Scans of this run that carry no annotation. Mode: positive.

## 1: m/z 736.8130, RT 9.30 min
m/z | I(rel)
:-: | :-:
129.942 | 0.77
133.098 | 0.68
141.056 | 0.67
147.115 | 0.67
153.070 | 0.70
154.086 | 0.80
183.114 | 0.70
235.152 | 0.86
247.300 | 0.77
295.210 | 0.80
309.247 | 0.71
313.277 | 0.71
347.214 | 0.71
385.313 | 0.91
389.280 | 0.70
408.237 | 0.75
441.222 | 0.72
444.186 | 0.74
672.019 | 0.72
698.979 | 0.78
733.458 | 0.68
734.431 | 1.00

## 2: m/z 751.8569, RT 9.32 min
m/z | I(rel)
:-: | :-:
185.037 | 0.12
239.231 | 0.12
257.247 | 0.11
311.255 | 0.12
313.272 | 0.13
469.278 | 0.12
475.328 | 0.21
495.291 | 0.65
496.294 | 0.26
497.307 | 1.00
498.312 | 0.47
523.313 | 0.10
693.355 | 0.12
693.512 | 0.10
705.210 | 0.11
709.378 | 0.62
710.380 | 0.46
711.377 | 0.51
712.380 | 0.23
713.374 | 0.12
748.473 | 0.17
749.474 | 0.44

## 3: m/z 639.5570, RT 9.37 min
m/z | I(rel)
:-: | :-:
407.231 | 0.47
420.223 | 0.50
421.237 | 0.42
422.248 | 0.33
451.204 | 0.69
465.221 | 0.81
466.230 | 0.43
503.240 | 0.34
507.273 | 0.47
509.271 | 0.40
535.268 | 0.62
535.316 | 0.33
551.257 | 0.66
552.276 | 1.00
553.271 | 0.82
565.238 | 0.33
579.260 | 0.65
596.294 | 0.35
621.295 | 0.35
622.263 | 0.35
636.495 | 0.46
637.445 | 0.33

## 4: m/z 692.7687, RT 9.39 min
m/z | I(rel)
:-: | :-:
149.101 | 0.19
155.088 | 0.23
170.090 | 0.19
175.122 | 0.21
199.025 | 0.23
247.134 | 0.19
278.167 | 0.21
293.192 | 0.21
329.236 | 0.19
338.277 | 0.23
385.234 | 1.00
386.234 | 0.20
409.218 | 0.22
418.724 | 0.21
654.625 | 0.23
681.211 | 0.20
682.495 | 0.20
689.298 | 0.23
689.519 | 0.35
690.427 | 0.20
690.516 | 0.20
690.568 | 0.19

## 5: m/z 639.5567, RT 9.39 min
m/z | I(rel)
:-: | :-:
421.235 | 0.89
422.239 | 0.67
449.273 | 0.50
451.213 | 0.78
453.201 | 0.52
467.237 | 0.84
479.384 | 0.47
493.259 | 0.52
503.243 | 0.69
509.271 | 0.50
536.295 | 0.87
537.254 | 1.00
544.848 | 0.48
552.272 | 0.75
553.289 | 0.60
577.291 | 0.49
595.306 | 0.61
621.279 | 0.62
637.309 | 0.55
637.392 | 0.54
637.475 | 0.65
637.528 | 0.61

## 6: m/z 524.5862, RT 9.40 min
m/z | I(rel)
:-: | :-:
140.105 | 0.15
157.099 | 0.10
159.119 | 0.08
220.938 | 0.10
243.174 | 0.11
256.203 | 0.08
264.273 | 0.10
267.179 | 0.10
293.138 | 0.09
310.823 | 0.08
313.273 | 0.08
358.780 | 0.08
386.221 | 0.09
390.946 | 0.08
423.297 | 0.09
435.203 | 0.13
442.125 | 0.08
460.257 | 0.08
466.261 | 0.09
507.301 | 0.09
508.490 | 0.09
522.597 | 1.00

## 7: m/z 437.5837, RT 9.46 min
m/z | I(rel)
:-: | :-:
99.065 | 0.71
170.966 | 0.83
225.164 | 0.73
245.189 | 0.71
247.150 | 0.85
252.881 | 0.90
262.997 | 0.79
281.132 | 0.69
281.913 | 0.69
285.230 | 0.81
294.185 | 0.77
372.036 | 1.00
384.248 | 0.75
392.244 | 0.75
399.209 | 0.81
399.253 | 0.58
421.379 | 0.87
434.720 | 0.87
435.275 | 0.71
435.842 | 0.83

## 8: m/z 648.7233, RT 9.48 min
m/z | I(rel)
:-: | :-:
145.102 | 0.77
181.087 | 0.58
210.130 | 0.61
235.122 | 0.49
285.230 | 0.46
288.924 | 0.54
340.014 | 0.55
361.178 | 0.48
475.291 | 0.60
491.383 | 0.63
515.256 | 0.54
531.214 | 0.72
537.322 | 0.46
544.370 | 0.46
555.250 | 0.47
577.349 | 0.58
585.407 | 0.52
598.393 | 0.54
604.273 | 0.58
616.346 | 0.52
646.278 | 1.00
646.507 | 0.73

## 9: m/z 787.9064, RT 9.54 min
m/z | I(rel)
:-: | :-:
158.963 | 0.44
163.076 | 0.42
195.142 | 0.43
221.189 | 0.46
233.197 | 0.56
278.041 | 0.50
347.158 | 0.48
374.435 | 0.47
423.318 | 0.55
467.367 | 0.47
475.285 | 0.46
487.285 | 0.45
507.263 | 0.44
515.925 | 0.58
517.291 | 0.54
605.467 | 0.60
686.978 | 0.55
718.510 | 0.45
784.475 | 0.70
784.548 | 0.49
785.503 | 0.90
785.551 | 1.00

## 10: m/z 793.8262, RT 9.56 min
m/z | I(rel)
:-: | :-:
123.112 | 0.43
137.060 | 0.44
217.083 | 0.44
223.150 | 0.41
249.153 | 0.43
271.133 | 0.42
273.149 | 0.50
274.262 | 0.42
353.299 | 0.42
401.263 | 0.41
494.561 | 0.42
497.301 | 0.56
526.340 | 0.46
531.279 | 0.43
584.881 | 0.52
710.384 | 0.41
711.375 | 0.53
775.525 | 0.42
777.438 | 0.54
789.440 | 0.46
790.518 | 1.00
791.548 | 0.97

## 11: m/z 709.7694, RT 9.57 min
m/z | I(rel)
:-: | :-:
178.087 | 0.83
184.080 | 0.70
226.951 | 0.96
234.120 | 0.60
235.131 | 0.55
276.153 | 0.61
285.258 | 0.58
352.895 | 0.60
374.836 | 0.61
446.354 | 0.66
473.357 | 0.78
577.034 | 0.56
583.366 | 0.60
602.504 | 0.57
624.286 | 0.71
640.454 | 0.61
646.503 | 0.57
670.401 | 0.57
673.429 | 0.60
706.504 | 0.77
707.404 | 0.57
707.472 | 1.00

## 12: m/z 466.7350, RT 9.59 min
m/z | I(rel)
:-: | :-:
142.157 | 0.78
145.049 | 1.00
155.180 | 0.69
233.190 | 0.85
242.295 | 0.68
268.300 | 0.63
300.196 | 0.66
336.020 | 0.60
341.234 | 0.62
344.218 | 0.71
362.216 | 0.66
384.249 | 0.65
399.244 | 0.92
401.686 | 0.63
411.739 | 0.60
429.729 | 0.65
433.268 | 0.65
433.408 | 0.74
435.806 | 0.83
447.469 | 0.75
448.442 | 0.75
464.273 | 0.71

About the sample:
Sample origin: Cyanobacteria
Mass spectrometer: maXis
Study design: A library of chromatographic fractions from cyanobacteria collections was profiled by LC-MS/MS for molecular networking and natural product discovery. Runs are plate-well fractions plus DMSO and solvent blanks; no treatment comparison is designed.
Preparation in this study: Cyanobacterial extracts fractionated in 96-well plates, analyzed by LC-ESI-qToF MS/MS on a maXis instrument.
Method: LC-ESI-qToF MS/MS, maXis
Title: Cyanobacteria
Repository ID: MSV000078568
